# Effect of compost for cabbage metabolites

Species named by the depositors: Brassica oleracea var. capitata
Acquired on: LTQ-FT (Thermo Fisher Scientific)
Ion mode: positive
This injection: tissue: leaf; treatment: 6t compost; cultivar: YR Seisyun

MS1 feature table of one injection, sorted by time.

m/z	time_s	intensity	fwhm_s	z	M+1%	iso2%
362.154	395	1.5e4	16	-	-	-
381.087	395	1.2e4	20	-	-	-
147.076	397	2.9e4	35	-	-	-
266.232	397	2.6e4	11	-	-	-
381.035	397	1.8e4	37	-	-	-
188.018	397	9.7e3	18	-	-	-
475.161	397	8.4e3	8	-	-	-
242.086	399	3.7e4	8	-	-	-
981.473	399	1.7e4	9	-	-	-
543.113	399	7.3e3	8	-	-	-
376.042	401	2.5e4	26	-	-	-
380.038	401	9.2e3	9	-	-	-
611.287	403	2.7e4	22	-	-	-
314.108	403	9.1e3	12	-	-	-
1103.702	405	2.5e4	39	-	-	-
378.040	405	2.2e4	14	-	-	-
198.185	405	1.1e4	14	-	-	-
287.162	405	1.0e4	11	-	-	-
376.091	405	9.5e3	10	-	-	-
1139.651	406	4.6e4	21	1	65	35
540.612	406	2.5e4	8	3	63	-
242.083	406	1.8e4	12	-	-	-
324.207	406	1.5e4	8	-	-	-
612.208	406	1.5e4	10	-	-	-
981.975	406	1.3e4	8	-	-	-
610.274	406	1.3e4	14	-	-	-
195.087	406	9.6e3	14	-	-	-
377.032	406	8.3e3	19	-	-	-
818.410	406	6.7e3	8	-	-	-
811.417	408	4.3e4	24	-	-	-
810.373	408	2.7e4	18	2	71	-
263.014	408	2.6e4	14	-	-	-
263.011	408	1.7e4	13	-	-	-
304.634	408	1.3e4	10	-	-	-
469.353	408	1.2e4	10	-	-	-
304.641	408	9.4e3	12	-	-	-
610.211	408	8.0e3	8	-	-	-
379.029	408	7.6e3	8	-	-	-
309.997	411	1.0e4	8	-	-	-
249.206	413	3.1e4	30	-	-	-
236.184	413	2.8e4	17	-	-	-
613.158	418	4.1e4	7	-	-	-
223.493	419	3.8e4	18	-	-	-
223.486	419	3.0e4	8	-	-	-
379.037	423	4.1e4	10	-	-	-
235.182	431	2.1e4	27	-	-	-
236.180	431	1.1e4	20	-	-	-
611.286	433	2.2e4	10	-	-	-
249.206	434	2.7e4	14	-	-	-
236.184	436	3.9e4	33	-	-	-
380.022	436	1.5e4	117	-	-	-
377.068	436	1.1e4	10	-	-	-
1139.649	438	2.8e4	52	-	-	-
612.207	438	2.7e4	53	-	-	-
382.028	438	1.4e4	20	-	-	-
188.019	440	1.1e4	22	-	-	-
610.295	440	9.8e3	15	-	-	-
610.210	445	1.4e4	33	-	-	-
195.087	445	1.4e4	23	-	-	-
235.179	447	4.4e4	169	-	-	-
249.206	447	2.3e4	30	-	-	-
147.076	447	2.3e4	24	-	-	-
610.273	449	1.9e4	51	-	-	-
381.079	449	1.4e4	32	-	-	-
235.176	451	2.9e4	149	-	-	-
609.302	451	1.8e4	274	-	-	-
1123.676	451	1.5e4	32	-	-	-
405.197	451	9.0e3	102	-	-	-
540.611	453	3.6e4	41	-	-	-
469.353	453	1.6e4	11	-	-	-
818.914	453	1.3e4	17	-	-	-
198.097	453	1.2e4	38	-	-	-
189.015	453	1.1e4	29	-	-	-
811.400	455	1.8e4	64	-	-	-
410.037	455	1.4e4	33	-	-	-
325.113	455	1.3e4	15	-	-	-
376.046	455	1.1e4	273	-	-	-
377.032	455	1.1e4	50	-	-	-
811.918	458	2.5e4	73	-	-	-
641.270	458	1.2e4	39	-	-	-
1124.678	458	1.0e4	20	-	-	-
382.029	460	1.2e4	13	-	-	-
242.087	460	1.1e4	22	-	-	-
188.019	460	1.0e4	13	-	-	-
378.039	464	2.7e4	110	-	-	-
236.184	464	2.7e4	11	-	-	-
811.376	464	1.6e4	61	-	-	-
159.113	464	1.5e4	24	-	-	-
189.017	464	8.9e3	73	-	-	-
150.058	466	1.5e4	15	-	-	-
1146.752	466	1.5e4	51	-	-	-
304.636	466	8.6e3	35	-	-	-
266.232	468	4.2e4	64	-	-	-
147.076	468	9.6e3	30	-	-	-
1104.701	468	8.0e3	20	-	-	-
235.183	472	2.1e4	9	-	-	-
818.412	472	1.4e4	49	-	-	-
469.353	474	1.0e4	37	-	-	-
379.029	474	9.7e3	31	-	-	-
188.020	474	8.3e3	20	-	-	-
249.206	477	2.0e4	13	-	-	-
150.058	477	1.6e4	13	-	-	-
360.150	479	3.0e4	32	-	-	-
810.436	479	1.3e4	69	-	-	-
294.264	479	1.1e4	58	-	-	-
223.488	479	1.0e4	37	-	-	-
267.236	479	8.3e3	17	-	-	-
224.185	481	1.2e4	59	-	-	-
266.230	481	1.1e4	39	-	-	-
1147.753	487	8.1e3	12	-	-	-
1495.806	489	1.1e4	45	-	-	-
210.060	491	2.8e4	9	-	-	-
159.113	491	1.9e4	12	-	-	-
230.990	493	9.3e3	12	-	-	-
236.184	495	3.1e4	40	-	-	-
382.029	498	1.2e4	18	-	-	-
379.967	498	1.1e4	29	-	-	-
441.066	500	3.0e4	16	-	-	-
381.035	502	1.5e4	14	-	-	-
210.062	502	1.1e4	10	-	-	-
391.284	504	1.1e4	16	-	-	-
541.118	504	8.1e3	16	-	-	-
437.972	506	2.8e4	12	-	-	-
230.990	506	1.9e4	21	-	-	-
424.039	506	1.1e4	33	-	-	-
1497.891	506	7.0e3	18	-	-	-
402.087	508	2.7e4	14	-	-	-
207.159	508	8.2e3	43	-	-	-
329.005	508	7.2e3	35	-	-	-
1219.772	508	7.2e3	11	-	-	-
438.980	510	2.9e4	14	-	-	-
310.113	510	1.9e4	12	-	-	-
223.484	510	7.5e3	104	-	-	-
619.043	512	9.8e3	25	-	-	-
423.017	512	7.1e3	25	-	-	-
906.428	514	2.0e4	39	2	82	-
234.060	514	1.1e4	14	-	-	-
195.087	514	9.7e3	58	-	-	-
309.094	514	9.6e3	36	-	-	-
309.997	514	9.3e3	36	-	-	-
159.114	514	7.0e3	25	-	-	-
437.972	516	3.6e4	21	-	-	-
438.980	516	3.4e4	22	-	-	-
310.113	516	2.0e4	8	-	-	-
360.150	516	1.3e4	43	-	-	-
366.285	516	1.2e4	22	-	-	-
236.184	518	2.5e4	10	-	-	-
210.058	518	1.4e4	33	-	-	-
381.035	518	1.4e4	10	-	-	-
324.207	518	9.0e3	29	-	-	-
189.018	518	7.0e3	75	-	-	-
811.901	520	9.7e3	19	-	-	-
402.087	522	3.0e4	20	-	-	-
230.990	522	1.9e4	20	-	-	-
188.019	522	1.0e4	55	-	-	-
907.430	522	7.9e3	23	-	-	-
377.042	524	4.4e4	18	-	-	-
198.185	524	1.2e4	17	-	-	-
409.019	524	1.2e4	31	-	-	-
329.006	527	1.1e4	41	-	-	-
437.972	533	1.7e4	18	-	-	-
224.185	533	1.3e4	29	-	-	-
382.029	533	1.2e4	33	-	-	-
377.068	533	9.0e3	46	-	-	-
641.270	535	1.0e4	92	-	-	-
427.016	535	7.8e3	9	-	-	-
612.290	538	1.0e4	21	-	-	-
309.094	541	1.4e4	16	-	-	-
541.281	541	8.9e3	37	-	-	-
811.904	541	8.4e3	21	-	-	-
441.066	541	8.2e3	14	-	-	-
308.094	541	7.1e3	25	-	-	-
381.035	543	1.6e4	16	-	-	-
195.087	545	1.2e4	19	-	-	-
266.232	547	4.1e4	26	-	-	-
198.185	551	8.4e3	21	-	-	-
236.184	553	3.0e4	40	-	-	-
1119.656	553	7.2e3	42	-	-	-
381.035	556	1.6e4	31	-	-	-
236.184	560	2.8e4	56	-	-	-
1124.681	560	1.0e4	49	-	-	-
230.990	560	6.7e3	8	-	-	-
1120.727	564	2.4e4	152	-	-	-
469.353	566	2.6e4	18	-	-	-
612.208	566	2.0e4	68	-	-	-
811.903	571	7.9e3	13	-	-	-
610.210	575	1.3e4	62	-	-	-
470.357	575	1.2e4	44	-	-	-
224.185	575	1.2e4	65	-	-	-
610.295	575	7.7e3	20	-	-	-
1147.755	577	1.2e4	62	-	-	-
551.351	579	1.9e4	57	-	-	-
382.029	582	1.1e4	24	-	-	-
753.066	584	7.0e3	39	-	-	-
469.353	590	2.7e4	26	-	-	-
1146.752	592	1.7e4	61	-	-	-
391.284	592	1.1e4	33	-	-	-
1495.818	599	3.3e4	17	-	-	-
324.207	599	1.5e4	27	-	-	-
1139.650	599	1.3e4	36	-	-	-
188.019	599	1.1e4	64	-	-	-
381.035	601	1.7e4	50	-	-	-
309.997	601	1.3e4	10	-	-	-
223.479	601	1.1e4	33	-	-	-
304.636	601	8.4e3	19	-	-	-
117.590	601	7.6e3	11	-	-	-
171.076	603	1.8e4	15	-	-	-
380.036	603	9.0e3	28	-	-	-
188.019	607	1.1e4	58	-	-	-
382.029	610	1.2e4	72	-	-	-
339.103	610	8.2e3	12	-	-	-
379.038	612	3.9e4	14	-	-	-
171.076	612	2.0e4	25	-	-	-
1101.735	612	7.2e3	25	-	-	-
409.019	614	4.4e4	9	-	-	-
210.059	614	3.7e4	17	-	-	-
322.077	614	2.4e4	12	-	-	-
236.183	614	2.2e4	5	-	-	-
234.060	614	2.0e4	5	-	-	-
906.929	614	1.9e4	19	-	-	-
230.990	614	1.7e4	7	-	-	-
625.275	614	1.6e4	54	-	-	-
599.057	614	1.4e4	12	-	-	-
162.076	614	1.2e4	7	-	-	-
193.034	614	1.1e4	12	-	-	-
210.058	615	3.3e4	12	-	-	-
402.083	615	1.6e4	14	-	-	-
402.077	615	1.3e4	14	-	-	-
409.015	615	8.9e3	11	-	-	-
105.029	615	6.7e3	9	-	-	-
234.061	617	1.8e4	9	-	-	-
631.007	617	1.8e4	12	-	-	-
171.077	617	1.6e4	14	-	-	-
329.006	617	1.0e4	23	-	-	-
438.967	617	7.6e3	14	-	-	-
230.990	621	1.8e4	7	-	-	-
906.427	621	1.8e4	22	1	42	-
188.016	621	1.2e4	88	-	-	-
198.185	621	8.3e3	13	-	-	-
1002.441	624	6.7e3	12	-	-	-
224.185	628	1.1e4	45	-	-	-
469.353	629	2.3e4	8	-	-	-
294.263	629	9.7e3	54	-	-	-
391.284	629	8.9e3	16	-	-	-
812.419	629	8.5e3	81	-	-	-
195.087	629	8.3e3	13	-	-	-
1104.702	629	7.8e3	18	-	-	-
223.481	629	6.7e3	34	-	-	-
811.902	632	7.2e3	79	-	-	-
540.946	634	2.6e4	96	-	-	-
607.264	637	7.9e3	23	-	-	-
294.263	639	9.4e3	26	-	-	-
469.353	644	3.4e4	20	-	-	-
171.076	644	1.5e4	9	-	-	-
195.088	646	7.9e3	24	-	-	-
378.039	648	2.6e4	161	-	-	-
332.131	650	9.2e3	17	-	-	-
171.077	650	8.4e3	21	-	-	-
249.206	652	1.8e4	13	-	-	-
259.091	652	1.4e4	15	-	-	-
818.914	652	1.3e4	33	-	-	-
324.207	652	1.2e4	20	-	-	-
1140.654	652	8.6e3	15	-	-	-
308.000	654	9.9e3	24	-	-	-
1119.647	654	7.7e3	30	-	-	-
223.477	654	7.4e3	39	-	-	-
117.590	654	6.8e3	19	-	-	-
381.035	657	1.4e4	41	-	-	-
195.087	657	9.3e3	34	-	-	-
405.196	657	8.9e3	64	-	-	-
551.852	661	1.2e4	62	-	-	-
391.284	661	9.5e3	31	-	-	-
470.356	663	1.9e4	43	-	-	-
249.206	663	1.4e4	11	-	-	-
1104.704	663	7.7e3	30	-	-	-
1101.736	663	7.3e3	36	-	-	-
189.018	665	7.7e3	24	-	-	-
382.029	667	1.0e4	16	-	-	-
308.091	667	9.9e3	23	-	-	-
188.019	667	9.8e3	29	-	-	-
198.185	667	9.3e3	22	-	-	-
236.184	670	2.8e4	45	-	-	-
308.269	672	8.0e3	11	-	-	-
540.604	672	7.5e3	9	-	-	-
188.019	674	1.1e4	28	-	-	-
405.447	674	9.7e3	32	-	-	-
324.207	674	9.6e3	17	-	-	-
610.295	674	7.1e3	28	-	-	-
613.159	676	4.4e4	15	-	-	-
307.585	676	1.7e4	11	-	-	-
334.149	676	1.1e4	8	-	-	-
307.081	678	2.1e4	18	-	-	-
307.077	678	1.5e4	15	-	-	-
613.134	678	7.2e3	11	-	-	-
308.081	680	9.2e3	9	-	-	-
308.091	680	8.4e3	28	-	-	-
223.479	680	6.8e3	26	-	-	-
612.208	683	2.1e4	100	-	-	-
1146.752	683	1.8e4	86	1	76	-
391.284	683	1.1e4	24	-	-	-
198.185	685	1.1e4	19	-	-	-
1121.728	685	8.3e3	39	-	-	-
266.232	687	3.1e4	89	-	-	-
195.088	687	1.0e4	42	-	-	-
268.061	687	7.4e3	34	-	-	-
470.357	689	1.8e4	36	-	-	-
249.206	689	1.6e4	26	-	-	-
236.184	691	3.1e4	20	-	-	-
381.035	691	1.5e4	28	-	-	-
224.185	691	8.6e3	15	-	-	-
294.263	691	7.7e3	9	-	-	-
274.006	693	9.5e3	24	-	-	-
189.015	693	6.7e3	34	-	-	-
469.353	696	3.9e4	66	-	-	-
540.612	696	3.8e4	57	-	-	-
469.339	696	6.8e3	32	-	-	-
294.264	698	9.7e3	8	-	-	-
834.407	698	7.5e3	24	-	-	-
1124.679	700	1.4e4	26	-	-	-
324.207	700	1.3e4	29	-	-	-
391.284	700	9.1e3	32	-	-	-
641.270	705	1.0e4	21	-	-	-
610.274	707	1.7e4	131	-	-	-
223.107	707	1.2e4	13	-	-	-
753.065	707	1.2e4	15	-	-	-
304.636	707	8.2e3	59	-	-	-
207.159	707	6.8e3	60	-	-	-
1139.650	710	1.5e4	17	-	-	-
382.029	710	1.2e4	13	-	-	-
1119.653	710	7.0e3	21	-	-	-
235.183	712	2.0e4	13	-	-	-
174.131	712	1.8e4	6	-	-	-
811.401	712	1.7e4	15	-	-	-
182.081	712	1.5e4	13	-	-	-
223.473	712	1.0e4	15	-	-	-
810.937	713	1.2e4	32	-	-	-
188.019	715	1.0e4	28	-	-	-
811.918	717	2.2e4	101	-	-	-
223.107	717	1.5e4	10	-	-	-
282.136	719	1.6e4	9	-	-	-
381.035	721	1.6e4	9	-	-	-
380.300	724	3.4e4	10	-	-	-
1495.827	726	4.1e4	18	-	-	-
132.101	726	2.2e4	15	-	-	-
223.476	727	2.2e4	8	-	-	-
304.634	727	1.7e4	15	-	-	-
304.640	727	1.4e4	13	-	-	-
263.137	731	3.8e4	11	-	-	-
1139.650	731	1.6e4	17	-	-	-
381.035	734	1.6e4	10	-	-	-
297.039	737	3.3e4	10	-	-	-
236.184	737	3.0e4	10	-	-	-
391.284	737	1.1e4	13	-	-	-
378.026	739	3.8e4	288	-	-	-
266.232	741	2.0e4	13	-	-	-
540.611	743	2.7e4	14	-	-	-
1147.754	743	1.7e4	10	-	-	-
469.353	745	3.5e4	16	-	-	-
377.033	747	9.2e3	13	-	-	-
1102.622	747	8.0e3	22	-	-	-
164.074	750	4.5e4	8	-	-	-
384.222	751	2.6e4	9	-	-	-
610.260	751	2.5e4	132	-	-	-
811.401	751	2.5e4	12	-	-	-
610.273	751	2.0e4	100	-	-	-
189.015	751	1.4e4	28	-	-	-
610.295	751	1.2e4	25	-	-	-
189.018	751	1.1e4	27	-	-	-
810.453	751	8.3e3	44	-	-	-
379.029	751	7.8e3	122	-	-	-
380.300	753	3.2e4	12	-	-	-
380.036	753	1.4e4	22	-	-	-
132.102	755	3.7e4	9	-	-	-
266.232	759	2.5e4	7	-	-	-
753.065	759	1.6e4	21	-	-	-
612.208	761	3.2e4	47	-	-	-
470.356	761	2.3e4	15	-	-	-
610.210	761	1.9e4	56	1	44	-
188.016	761	1.2e4	46	-	-	-
188.019	761	9.4e3	22	-	-	-
304.643	761	7.1e3	17	-	-	-
249.206	764	1.6e4	18	-	-	-
645.131	770	3.6e4	8	-	-	-
323.067	770	1.7e4	13	-	-	-
1102.622	770	6.8e3	33	-	-	-
342.139	772	1.1e4	11	-	-	-
612.289	772	6.8e3	27	-	-	-
1148.758	774	9.1e3	80	-	-	-
236.184	777	3.7e4	30	-	-	-
381.035	777	1.7e4	13	-	-	-
308.269	777	1.0e4	9	-	-	-
781.260	779	1.8e4	6	-	-	-
541.280	779	1.5e4	26	-	-	-
1140.654	779	1.1e4	25	-	-	-
309.997	779	1.0e4	31	-	-	-
188.019	781	1.1e4	25	-	-	-
324.207	783	9.9e3	59	-	-	-
811.902	783	8.0e3	9	-	-	-
249.206	785	1.5e4	13	-	-	-
224.011	785	7.5e3	29	-	-	-
